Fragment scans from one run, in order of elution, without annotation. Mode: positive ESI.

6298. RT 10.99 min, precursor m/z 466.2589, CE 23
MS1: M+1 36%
large (10-100%): 55.578 57.542 63.029 70.057 71.270 129.747 136.536 172.270 204.698.

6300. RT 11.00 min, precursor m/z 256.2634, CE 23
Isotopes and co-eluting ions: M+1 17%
large (10-100%): 256.263. small (0-10%): 256.185.

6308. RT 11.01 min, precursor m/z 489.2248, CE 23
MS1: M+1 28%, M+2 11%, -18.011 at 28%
large (10-100%): 489.225. small (0-10%): 89.859 103.916 126.051 249.008 377.187 417.057 433.251 464.855.

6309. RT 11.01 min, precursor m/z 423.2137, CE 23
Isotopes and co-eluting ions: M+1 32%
large (10-100%): 423.214. small (0-10%): 89.060 122.155 133.086 172.956.

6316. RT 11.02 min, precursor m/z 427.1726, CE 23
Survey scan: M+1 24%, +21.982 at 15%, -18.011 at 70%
large (10-100%): 427.173. small (0-10%): 51.903 61.059 104.062 154.847 274.279.

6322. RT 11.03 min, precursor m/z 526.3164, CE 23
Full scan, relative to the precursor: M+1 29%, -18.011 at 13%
large (10-100%): 77.884 89.060 130.866 133.086 221.976 226.992 262.716 327.202 359.364 402.272 441.224 475.325.

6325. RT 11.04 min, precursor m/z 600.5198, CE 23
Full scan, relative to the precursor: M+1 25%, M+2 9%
large (10-100%): 141.146 208.958 231.045 238.194 391.683 534.282.

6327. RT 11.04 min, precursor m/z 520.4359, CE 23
large (10-100%): 58.041 106.995 120.064 168.886 264.267 401.120.

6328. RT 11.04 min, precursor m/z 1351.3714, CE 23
large (10-100%): 149.045 221.085 225.043 239.095 240.098 295.103 299.062 355.070 356.071 357.067 359.029 415.038 429.089 430.089 431.085 503.109 779.445 835.220.

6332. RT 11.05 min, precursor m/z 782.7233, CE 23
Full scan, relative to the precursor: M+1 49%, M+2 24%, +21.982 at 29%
large (10-100%): 102.128 132.943 184.073 197.202 203.257 205.757 391.319 476.571 482.880 524.979 723.493 724.483 773.693.

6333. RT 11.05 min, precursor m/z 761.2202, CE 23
large (10-100%): 184.073. small (0-10%): 185.077 300.063 301.059.

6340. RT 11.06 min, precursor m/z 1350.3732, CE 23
large (10-100%): 221.085 225.043 239.095 281.051 288.992 295.104 299.062 324.751 355.069 359.029 386.478 415.038 429.089 503.106 848.759 930.606 941.389 1196.263.

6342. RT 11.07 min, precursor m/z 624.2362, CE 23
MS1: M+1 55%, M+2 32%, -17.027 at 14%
large (10-100%): 211.829 239.095 295.103 326.240 363.430 536.960.

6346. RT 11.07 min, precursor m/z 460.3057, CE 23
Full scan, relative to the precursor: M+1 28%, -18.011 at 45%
large (10-100%): 60.474 60.925 61.344 79.395 80.307 87.486 117.764 141.821 235.702.

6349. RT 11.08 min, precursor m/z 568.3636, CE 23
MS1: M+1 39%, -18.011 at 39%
large (10-100%): 88.124 110.003 237.751 464.177.

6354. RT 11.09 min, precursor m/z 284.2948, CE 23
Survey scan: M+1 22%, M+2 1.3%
large (10-100%): 284.295.

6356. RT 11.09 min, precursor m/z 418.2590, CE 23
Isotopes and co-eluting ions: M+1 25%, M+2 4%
large (10-100%): 74.049 85.993 109.007 119.845 205.233.

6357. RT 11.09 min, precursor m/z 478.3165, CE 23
large (10-100%): 55.109 61.357 79.815 86.505 90.711 96.556 188.026 188.703 245.967 293.039 384.604.

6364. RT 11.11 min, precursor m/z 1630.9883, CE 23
large (10-100%): 162.197 466.382 795.914 1023.409 1252.927.

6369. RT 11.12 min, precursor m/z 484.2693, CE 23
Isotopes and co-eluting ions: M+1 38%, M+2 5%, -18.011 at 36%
large (10-100%): 133.086 399.178 467.357 484.275. small (0-10%): 99.097 99.926 248.027 455.658 456.311 469.072.

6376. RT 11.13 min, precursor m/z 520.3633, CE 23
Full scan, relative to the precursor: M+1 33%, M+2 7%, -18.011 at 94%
large (10-100%): 76.063 83.048 136.997 171.002.

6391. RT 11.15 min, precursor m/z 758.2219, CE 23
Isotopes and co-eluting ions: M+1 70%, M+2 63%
large (10-100%): 149.045 167.056 184.073 221.084 239.095 281.051 299.061 355.070 359.028 415.036 429.088 503.107. small (0-10%): 225.043 295.103 341.019 369.121 475.004 758.221.

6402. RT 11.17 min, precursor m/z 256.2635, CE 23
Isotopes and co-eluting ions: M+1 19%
large (10-100%): 256.263. small (0-10%): 256.186.

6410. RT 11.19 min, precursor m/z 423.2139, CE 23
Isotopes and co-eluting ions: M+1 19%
large (10-100%): 423.214. small (0-10%): 55.049 89.060 177.121 339.123 391.093.

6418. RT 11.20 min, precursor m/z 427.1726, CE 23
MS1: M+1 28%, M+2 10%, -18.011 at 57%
large (10-100%): 427.172. small (0-10%): 53.067 92.088 169.101 301.828.

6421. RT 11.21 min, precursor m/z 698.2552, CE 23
large (10-100%): 102.128 105.126 113.026 221.084 239.096 273.930 295.103 369.121 379.054 397.331 430.491 481.427 509.456 537.488 673.894.

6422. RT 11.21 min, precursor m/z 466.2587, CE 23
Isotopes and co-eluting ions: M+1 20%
large (10-100%): 82.899 152.920 388.027.

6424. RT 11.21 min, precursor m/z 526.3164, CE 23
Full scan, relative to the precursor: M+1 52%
large (10-100%): 97.900 133.087 259.922 271.871 327.202 331.242 400.379 403.067 404.368 441.225.

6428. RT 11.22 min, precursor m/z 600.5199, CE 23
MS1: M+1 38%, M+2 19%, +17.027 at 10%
large (10-100%): 69.045 116.855 148.127 177.009 300.670 331.740.

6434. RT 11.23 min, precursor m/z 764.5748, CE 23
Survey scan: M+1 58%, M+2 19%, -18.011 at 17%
large (10-100%): 102.128 607.392 663.455 746.775. small (0-10%): 80.948 85.101 281.259 299.175 320.926 473.970 551.328 557.988.

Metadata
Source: Homo sapiens
Instrument: Thermo Orbitrap Exploris 240
Preparation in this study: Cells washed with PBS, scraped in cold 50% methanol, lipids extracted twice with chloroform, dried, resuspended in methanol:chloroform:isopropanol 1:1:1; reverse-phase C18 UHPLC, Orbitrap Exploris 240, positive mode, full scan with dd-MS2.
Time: 72 hours post infection
Material: cultured fibroblast cells
Treatment: HCMV infection (TB40/E-GFP)
Strain: HFF-hTERT fibroblasts
Run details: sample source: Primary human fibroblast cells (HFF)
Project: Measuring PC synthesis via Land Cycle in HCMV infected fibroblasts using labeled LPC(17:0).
